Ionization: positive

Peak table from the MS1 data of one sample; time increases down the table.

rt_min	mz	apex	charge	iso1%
4.72	736.898	1.4e1	-	-
4.73	736.401	3.2e1	-	-
4.73	533.221	1.9e1	-	-
4.73	544.045	1.3e1	-	-
4.73	177.058	1.3e1	-	-
4.74	698.735	1.2e1	-	-
4.74	625.177	5.4e1	-	-
4.74	596.162	3.5e1	-	-
4.74	831.230	3.3e1	-	-
4.76	112.018	1.8e1	-	-
4.76	158.006	1.5e1	-	-
4.77	128.955	3.2e1	-	-
4.79	113.966	5.9e1	1	15
4.79	624.292	2.6e1	-	-
4.79	158.966	6.2e1	-	-
4.79	102.092	2.2e1	-	-
4.81	186.965	1.4e1	-	-
4.81	100.511	1.3e1	-	-
4.82	607.172	1.2e1	-	-
4.83	855.150	6.5e1	-	-
4.83	678.085	3.1e1	-	-
4.83	821.266	1.2e1	-	-
4.84	165.057	3.6e1	-	-
4.85	413.061	2.4e1	-	-
4.85	816.235	1.6e1	-	-
4.85	1543.447	6.5e1	-	-
4.85	1572.423	5.6e1	1	62
4.85	795.134	5.6e1	1	44
4.85	800.194	4.2e1	-	-
4.85	211.135	2.0e1	-	-
4.85	1233.320	2.0e1	-	-
4.86	1571.446	6.8e1	-	-
4.86	1565.335	4.5e1	-	-
4.86	763.199	2.9e1	-	-
4.87	780.901	1.1e1	-	-
4.88	1594.352	5.3e1	1	115
4.88	914.117	1.8e1	-	-
4.89	797.663	5.4e1	-	-
4.89	793.201	5.0e1	-	-
4.89	413.071	4.1e1	2	70
4.89	648.074	3.8e1	-	-
4.89	785.205	3.6e1	-	-
4.89	626.179	3.3e1	-	-
4.89	787.205	2.9e1	-	-
4.89	810.145	2.3e1	-	-
4.90	625.186	6.5e1	-	-
4.90	625.173	4.6e1	-	-
4.90	946.321	3.5e1	-	-
4.91	158.963	4.9e1	-	-
4.91	463.127	4.2e1	-	-
4.91	348.086	2.9e1	-	-
4.92	366.204	2.1e1	-	-
4.92	851.256	2.1e1	-	-
4.93	130.970	3.4e1	-	-
4.94	207.065	6.7e1	-	-
4.94	155.005	2.3e1	-	-
4.95	225.080	2.9e1	-	-
4.96	581.157	4.8e1	-	-
4.96	495.130	3.7e1	-	-
4.96	568.191	3.4e1	-	-
4.97	724.097	1.8e1	-	-
4.97	195.068	1.4e1	-	-
4.98	672.203	6.3e1	1	45
5.01	546.129	1.9e1	-	-
5.01	438.114	6.1e1	-	-
5.01	189.091	3.3e1	-	-
5.01	209.158	1.9e1	-	-
5.02	594.270	6.4e1	-	-
5.03	594.279	6.2e1	-	-
5.03	701.180	5.3e1	-	-
5.03	734.137	2.3e1	-	-
5.03	111.985	1.3e1	-	-
5.04	493.145	3.6e1	-	-
5.05	655.188	6.4e1	-	-
5.05	538.248	1.3e1	-	-
5.06	589.203	4.6e1	-	-
5.06	559.179	2.4e1	-	-
5.06	112.018	1.8e1	-	-
5.07	130.969	3.1e1	-	-
5.07	207.075	1.1e1	-	-
5.08	186.966	2.3e1	-	-
5.08	580.166	1.8e1	-	-
5.09	102.095	2.0e1	-	-
5.09	599.139	1.5e1	-	-
5.10	442.233	5.0e1	-	-
5.10	478.119	2.8e1	-	-
5.11	744.203	6.6e1	-	-
5.11	158.006	2.0e1	-	-
5.11	756.205	1.8e1	-	-
5.12	838.412	4.4e1	3	112
5.12	163.066	2.4e1	-	-
5.12	147.045	1.8e1	-	-
5.12	629.316	1.7e1	-	-
5.12	839.750	1.1e1	-	-
5.12	569.186	5.3e1	-	-
5.12	358.282	3.7e1	-	-
5.12	110.021	1.4e1	-	-
5.12	271.086	1.2e1	-	-
5.12	100.512	1.2e1	-	-
5.13	182.983	2.0e1	-	-
